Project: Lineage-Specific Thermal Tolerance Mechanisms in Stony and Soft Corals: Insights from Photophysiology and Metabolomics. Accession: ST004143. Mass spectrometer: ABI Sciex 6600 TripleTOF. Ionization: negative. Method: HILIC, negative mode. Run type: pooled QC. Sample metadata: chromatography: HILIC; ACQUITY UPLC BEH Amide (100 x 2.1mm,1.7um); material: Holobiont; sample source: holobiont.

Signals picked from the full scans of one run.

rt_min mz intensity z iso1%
3.26 349.077 1.6e4 - -
3.26 265.147 1.5e4 1 14
3.26 652.369 1.5e4 1 38
3.26 252.146 3.2e3 - -
3.26 211.061 2.9e3 - -
3.26 560.296 2.6e3 - -
3.26 299.005 2.5e3 - -
3.26 460.279 2.1e3 - -
3.27 657.496 3.0e4 1 41
3.27 520.293 1.7e4 1 38
3.27 596.287 1.7e4 1 32
3.27 580.309 1.7e4 1 41
3.27 308.150 1.1e4 - -
3.27 877.606 8.1e3 1 51
3.27 678.280 5.3e3 1 43
3.27 433.244 5.1e3 1 24
3.27 536.267 4.1e3 - -
3.27 662.302 4.0e3 1 45
3.27 371.146 3.4e3 - -
3.27 436.907 3.3e3 - -
3.27 496.248 2.8e3 - -
3.28 306.120 1.4e4 1 17
3.28 147.030 9.4e3 - -
3.28 438.099 9.1e3 1 19
3.28 411.080 3.6e3 - -
3.29 157.123 3.9e3 - -
3.30 243.196 2.7e3 - -
3.30 128.035 2.1e3 - -
3.31 309.101 2.1e4 1 13
3.31 190.036 2.0e4 - -
3.31 226.083 1.0e4 - -
3.31 311.037 4.0e3 - -
3.31 160.023 2.6e3 - -
3.32 788.372 4.2e3 1 44
3.32 283.028 3.7e3 - -
3.32 312.083 2.3e3 - -
3.32 241.180 2.3e3 - -
3.32 387.010 2.2e3 - -
3.34 785.394 1.6e4 1 39
3.34 725.375 1.2e4 1 40
3.34 236.992 1.0e4 - -
3.34 229.020 4.6e3 - -
3.34 305.020 2.9e3 - -
3.35 236.067 1.7e4 1 10
3.36 216.034 2.9e3 - -
3.37 343.036 2.0e4 - -
3.37 227.067 6.9e3 - -
3.37 261.027 5.6e3 - -
3.37 127.050 3.4e3 - -
3.37 471.145 2.7e3 - -
3.37 345.002 2.2e3 1 29
3.38 229.181 1.4e4 1 14
3.38 327.069 8.1e3 - -
3.38 699.363 3.6e3 - -
3.38 403.066 3.2e3 - -
3.38 238.990 2.6e3 - -
3.38 485.050 2.3e3 1 42
3.39 237.993 3.4e3 - -
3.39 180.032 2.7e3 - -
3.40 122.025 2.5e4 1 6
3.40 78.035 7.6e3 - -
3.40 264.036 7.1e3 1 25
3.40 280.014 5.0e3 - -
3.40 457.145 3.7e3 1 22
3.40 383.108 3.4e3 - -
3.41 325.107 1.2e4 1 10
3.41 677.370 8.6e3 1 34
3.41 740.370 3.7e3 - -
3.41 219.175 3.5e3 - -
3.41 303.064 3.4e3 - -
3.42 713.394 3.0e4 1 50
3.42 653.374 2.8e4 1 32
3.42 912.604 2.5e4 1 57
3.42 716.369 1.5e4 1 34
3.42 399.260 1.4e4 1 22
3.42 689.348 7.2e3 - -
3.42 972.622 6.2e3 1 54
3.42 975.602 4.5e3 1 49
3.42 745.364 3.8e3 1 44
3.42 796.375 3.7e3 1 45
3.42 685.342 3.2e3 - -
3.42 204.027 3.2e3 - -
3.42 761.377 3.0e3 - -
3.42 168.033 2.9e3 - -
3.42 691.347 2.6e3 - -
3.42 948.579 2.5e3 1 58
3.43 672.330 1.0e4 - -
3.43 712.328 6.7e3 - -
3.43 707.304 6.5e3 1 32
3.43 108.020 4.9e3 - -
3.43 771.312 3.1e3 1 41
3.43 233.154 2.5e3 - -
3.44 731.348 2.8e4 - -
3.44 651.357 1.5e4 1 55
3.44 755.334 1.1e4 1 56
3.44 672.408 1.0e4 - -
3.44 762.353 5.8e3 1 32
3.44 815.361 5.1e3 1 40
3.44 831.332 4.2e3 1 44
3.44 719.349 4.0e3 1 67
3.44 687.335 3.8e3 - -
3.45 711.375 2.2e4 1 44
3.45 759.379 1.8e4 1 34
3.45 699.358 1.0e4 1 40
3.45 202.070 8.3e3 - -
3.45 170.046 3.5e3 - -
3.45 275.088 2.6e3 - -
3.45 715.355 2.5e3 - -
3.45 267.072 2.3e3 - -
3.46 216.033 1.2e4 - -
3.46 199.054 3.0e3 - -
3.46 512.333 2.8e3 - -
3.47 214.072 8.4e3 1 9
3.49 241.082 1.5e4 1 13
3.49 301.026 1.2e4 1 34
3.49 304.048 8.6e3 1 10
3.49 361.012 7.2e3 - -
3.49 649.341 6.7e3 - -
3.49 501.024 3.6e3 1 38
3.50 671.327 2.8e4 - -
3.50 647.326 1.9e4 1 37
3.50 685.357 7.6e3 1 26
3.50 625.341 5.7e3 1 30
3.50 308.149 4.8e3 - -
3.50 683.303 4.2e3 1 22
3.50 230.068 4.1e3 - -
3.50 465.207 3.4e3 - -
3.50 517.001 3.3e3 1 27
3.50 688.336 2.2e3 - -
3.50 459.014 2.2e3 1 38
3.50 241.118 2.1e3 - -
3.51 707.346 2.8e4 1 41
3.51 732.350 1.3e4 - -
3.51 191.055 8.6e3 1 8
3.51 514.322 6.8e3 1 29
3.52 705.332 3.1e3 1 32
3.53 485.259 1.5e4 1 25
3.53 484.304 3.4e3 - -
3.53 645.307 3.0e3 - -
3.53 223.028 2.8e3 - -
3.53 179.039 2.2e3 - -
3.54 231.061 2.7e4 1 8
3.54 224.103 7.3e3 1 11
3.54 250.038 5.2e3 - -
3.54 157.035 4.5e3 - -
3.54 362.070 4.3e3 - -
3.55 394.160 1.3e4 1 21
3.55 196.028 1.1e4 - -
3.55 344.038 8.7e3 - -
3.55 349.150 4.6e3 - -
3.56 556.359 2.2e3 - -
3.57 280.048 7.6e3 1 10
3.57 345.035 7.5e3 - -
3.57 730.405 2.2e3 - -
3.58 359.014 3.5e4 1 24
3.58 173.012 4.9e3 - -
3.59 374.991 1.8e4 - -
3.59 317.003 9.3e3 - -
3.59 301.091 7.1e3 - -
3.59 790.518 5.5e3 - -
3.59 254.077 4.0e3 1 11
3.60 261.028 3.7e4 1 7
3.61 182.048 1.0e4 1 7
3.61 550.194 3.5e3 1 26
3.63 226.119 2.6e3 - -
3.63 344.998 2.1e3 1 33
3.64 187.009 4.2e3 - -
3.64 345.000 2.2e3 1 32
3.65 129.019 1.2e4 1 5
3.65 136.076 7.1e3 1 9
3.65 150.042 3.9e3 - -
3.65 318.996 3.2e3 - -
3.65 293.013 2.7e3 - -
3.65 312.074 2.4e3 - -
3.66 451.192 7.0e3 1 20
3.66 174.016 4.9e3 - -
3.66 408.186 3.0e3 - -
3.66 243.044 2.7e3 - -
3.66 371.228 2.4e3 - -
3.68 238.038 3.8e3 - -
3.68 265.049 2.2e3 - -
3.69 565.322 3.4e3 1 31
3.69 257.114 2.2e3 - -
3.70 557.328 3.2e4 1 33
3.70 687.322 7.6e3 1 39
3.70 536.297 3.1e3 - -
3.70 654.288 2.9e3 - -
3.70 459.012 2.2e3 - -
3.71 705.332 8.8e3 1 31
3.71 570.280 3.5e3 - -
3.72 729.308 2.2e3 - -
3.74 643.287 2.5e4 1 35
3.74 280.049 8.6e3 - -
3.74 155.093 7.5e3 - -
3.74 261.124 2.4e3 - -
3.75 61.989 2.9e4 - -
3.75 292.125 1.1e4 1 12
3.75 508.267 4.0e3 - -
3.75 355.121 3.4e3 - -
3.75 183.088 2.2e3 - -
3.76 792.500 8.9e3 1 40
3.76 715.259 3.2e3 2 70
3.76 385.244 2.2e3 1 16
3.77 599.319 5.1e3 1 32
3.77 234.043 4.2e3 1 10
3.77 299.005 2.3e3 - -
3.77 216.033 2.3e3 - -
3.78 552.327 6.5e3 1 29
3.78 1131.625 2.6e3 1 63
3.79 550.311 6.5e3 1 29
3.79 1139.689 2.9e3 1 52
3.80 219.005 5.6e3 - -
3.80 568.265 2.7e3 - -
3.80 213.052 2.2e3 - -
3.81 236.067 1.2e4 - -
3.81 562.178 4.0e3 1 29
3.81 303.065 3.4e3 - -
3.81 79.957 2.9e3 - -
3.81 393.136 2.4e3 - -
3.81 229.050 2.4e3 - -
3.82 1051.640 2.5e4 1 62
3.82 1111.660 2.4e4 1 61
3.82 166.053 1.6e4 1 6
3.82 228.064 1.3e4 - -
3.82 1049.623 6.7e3 1 58
3.82 1109.642 6.2e3 1 50
3.82 106.981 6.2e3 - -
3.82 387.223 5.7e3 1 19
3.82 264.969 5.2e3 - -
3.82 196.062 4.9e3 - -
3.82 368.086 4.1e3 1 35
3.82 242.077 4.1e3 - -
3.82 265.049 3.9e3 - -
3.82 560.197 3.7e3 - -
3.82 304.052 3.5e3 1 18
3.82 622.265 3.5e3 1 34
3.82 470.295 3.2e3 - -
3.82 274.041 2.7e3 - -
3.82 1081.795 2.6e3 1 58
3.82 395.106 2.4e3 - -
3.82 729.239 2.4e3 1 30
3.83 182.049 3.9e4 1 7
3.83 136.991 6.8e3 - -
3.83 627.350 6.3e3 - -
3.83 689.336 5.0e3 1 39
3.83 606.286 4.8e3 1 37
3.83 147.029 3.2e3 - -
3.83 546.278 2.8e3 - -
3.83 691.356 2.4e3 - -
3.85 647.318 3.6e4 1 33
3.85 522.282 3.1e4 1 27
3.85 601.352 9.6e3 1 32
3.85 431.229 9.4e3 1 24
3.85 141.016 7.0e3 1 7
3.85 220.995 6.2e3 - -
3.85 338.077 2.9e3 - -
3.85 257.061 2.4e3 - -
3.86 643.286 2.3e4 1 32
3.86 1085.642 1.9e4 1 58
3.86 1025.623 1.5e4 1 55
3.86 619.311 1.2e4 1 35
3.86 1083.628 1.1e4 1 59
3.86 1023.609 9.3e3 1 50
3.86 259.060 3.9e3 - -
3.86 613.327 2.4e3 - -
3.86 294.981 2.3e3 - -
3.86 227.140 2.2e3 - -
3.87 628.366 4.3e4 1 36
3.87 510.317 1.0e4 - -
3.87 555.347 4.1e3 - -
3.87 200.056 3.0e3 - -
3.89 508.303 9.9e3 1 21
3.89 1057.616 2.2e3 - -
3.90 413.103 2.8e4 1 13
3.90 386.085 5.5e3 1 13
3.91 548.297 1.7e4 1 31
3.91 597.303 1.5e4 1 29
3.91 236.067 8.4e3 - -
3.91 681.315 3.9e3 - -
3.91 274.993 2.7e3 1 18
3.93 828.481 5.3e3 1 43
3.93 332.980 4.5e3 - -
3.93 482.286 3.4e3 - -
3.94 169.061 3.0e3 - -
3.95 989.676 3.0e3 1 66
3.96 571.286 8.9e3 - -
3.98 711.437 4.1e3 1 36
3.99 401.239 9.7e3 1 21
3.99 705.331 7.1e3 1 37
4.00 151.014 6.6e3 - -
4.00 195.004 6.3e3 - -
4.00 107.025 3.7e3 - -
4.01 215.114 1.0e4 1 9
4.02 259.012 3.4e4 1 7
4.02 333.049 9.4e3 - -
4.02 241.082 3.6e3 - -
4.03 712.329 6.4e3 1 30
4.03 240.062 4.3e3 - -
4.04 488.270 1.6e4 1 17
4.04 231.120 1.6e4 1 9
4.04 124.983 1.0e4 - -
4.04 424.120 7.5e3 1 26
4.04 228.146 6.7e3 1 9
4.04 294.116 6.7e3 - -
4.04 217.045 6.4e3 1 16
4.04 421.207 4.7e3 - -
4.04 215.067 4.2e3 1 10
4.04 147.029 3.9e3 - -
4.04 472.275 3.4e3 1 22
4.04 357.212 2.6e3 - -
4.04 343.197 2.3e3 - -
4.04 604.286 2.2e3 1 35
4.05 657.356 4.3e4 1 37
4.05 594.360 1.4e4 1 28
4.05 630.335 7.2e3 1 42
4.05 371.228 4.9e3 1 14
4.05 337.905 4.8e3 - -
4.05 449.157 2.2e3 - -
4.07 283.078 2.2e4 1 9
4.07 249.974 1.6e4 - -
4.10 220.082 4.4e3 - -
4.10 256.058 9.0e3 1 12
4.11 286.175 2.1e3 - -
4.12 431.227 3.4e3 1 17
4.19 221.092 2.1e3 - -
4.20 236.992 9.0e3 - -
4.20 283.027 3.9e3 - -
4.20 318.999 3.1e3 - -
4.21 713.304 3.0e3 1 32
4.21 282.083 2.2e3 - -
4.22 344.193 1.1e4 1 19
4.22 347.167 3.2e3 - -
4.23 339.129 2.6e3 - -
4.23 332.146 2.5e3 1 20
4.23 375.994 2.2e3 - -
4.24 333.049 2.2e3 - -
4.25 360.015 9.0e3 - -
4.25 344.038 7.3e3 - -
4.25 332.980 4.7e3 - -
4.25 517.001 3.4e3 1 26
4.25 501.025 2.9e3 1 43
4.26 317.003 9.4e3 1 24
4.26 322.061 2.1e3 - -
4.29 372.176 7.4e3 1 22
4.29 302.027 3.9e3 - -
4.29 303.024 3.8e3 1 21
4.29 595.345 2.7e3 1 33
4.29 237.993 2.2e3 - -
4.30 374.991 1.9e4 - -
4.30 301.026 1.0e4 - -
4.30 159.014 7.1e3 - -
4.30 345.035 6.7e3 1 29
4.30 76.970 4.1e3 - -
4.30 446.063 3.8e3 1 18
4.30 259.014 3.8e3 - -
4.30 241.082 3.8e3 1 13
4.30 414.109 2.9e3 - -
4.30 274.993 2.7e3 1 20
4.30 299.005 2.6e3 - -
4.31 359.014 3.7e4 - -
4.31 272.098 2.2e4 1 24
4.31 288.076 2.1e4 1 15
4.31 343.036 1.8e4 - -
4.31 174.992 1.5e4 - -
4.31 361.012 7.2e3 - -
4.31 430.086 5.5e3 1 30
4.31 246.065 5.0e3 1 11
4.31 212.085 4.2e3 - -
4.32 184.072 2.3e4 1 10
4.32 157.061 2.0e4 1 6
4.32 444.245 8.9e3 1 21
4.32 442.265 5.9e3 1 26
4.32 383.102 5.5e3 1 17
4.32 113.071 4.7e3 - -
4.32 357.212 4.4e3 - -
4.32 458.258 4.2e3 - -
4.32 508.149 2.4e3 1 30
4.32 300.048 2.3e3 - -
4.32 170.056 2.2e3 - -
4.32 474.255 2.1e3 - -
4.33 179.055 3.7e3 - -
4.33 147.044 2.7e3 1 11
4.33 304.097 2.1e3 - -
4.34 164.071 2.7e4 1 11
4.34 283.163 4.2e3 - -
4.35 247.165 2.3e4 - -
4.35 250.144 3.5e3 - -
4.35 669.338 2.6e3 1 35
4.35 129.681 2.4e3 - -
4.36 644.405 4.0e4 1 33
4.36 293.171 3.8e4 1 14
4.36 995.643 3.8e4 1 51
4.36 1112.720 2.7e4 1 45
4.36 763.472 1.5e4 1 30
4.36 410.249 9.5e3 1 19
4.36 178.071 7.7e3 - -
4.36 903.497 4.1e3 1 46
4.36 295.150 3.6e3 - -
4.36 318.104 3.6e3 - -
4.36 685.315 3.6e3 1 26
